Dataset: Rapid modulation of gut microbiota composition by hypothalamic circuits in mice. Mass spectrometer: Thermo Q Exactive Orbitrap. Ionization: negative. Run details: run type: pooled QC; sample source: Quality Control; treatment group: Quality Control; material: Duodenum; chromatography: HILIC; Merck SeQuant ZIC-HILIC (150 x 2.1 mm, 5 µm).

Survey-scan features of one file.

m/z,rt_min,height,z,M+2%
225.9269,25.63,6.9e4,-,-
299.9190,25.63,3.8e4,-,-
184.9030,25.63,3.1e4,-,-
213.9172,25.68,8.6e4,-,-
282.9406,25.68,4.9e4,-,-
127.9405,25.68,4.4e4,-,-
188.8587,25.68,3.4e4,-,-
146.0293,25.68,2.9e4,-,-
188.8955,25.73,1.4e5,-,-
168.8372,25.73,1.3e5,-,-
195.8559,25.73,1.2e5,-,-
210.8678,25.73,5.8e4,-,-
143.0725,25.73,3.3e4,-,-
165.8376,25.73,3.2e4,-,-
160.9633,25.73,2.9e4,-,-
88.0045,25.79,5.5e4,-,-
90.9896,25.84,5.4e4,-,-
262.8534,25.84,3.6e4,-,-
68.9958,25.89,5.2e5,-,-
121.0055,25.89,4.0e4,-,-
666.1637,25.89,2.9e4,-,-
91.0270,25.95,3.2e5,-,-
92.0107,25.95,7.4e4,-,-
187.8549,25.95,7.0e4,-,-
201.9068,25.95,3.7e4,-,-
199.8505,26.00,6.7e4,-,-
238.8585,26.00,2.9e4,-,-
172.8311,26.11,9.4e4,-,-
195.0517,26.11,5.2e4,-,-
157.9717,26.11,3.3e4,-,-
194.9063,26.11,2.9e4,-,-
68.9958,26.16,5.7e5,-,-
91.0278,26.16,3.4e5,-,-
189.8499,26.16,4.2e4,-,-
270.9352,26.16,3.4e4,-,-
137.9192,26.16,2.5e4,-,-
115.0050,26.22,4.3e4,-,-
182.9229,26.22,4.0e4,-,-
146.9731,26.27,8.0e4,-,-
238.9319,26.27,5.0e4,-,-
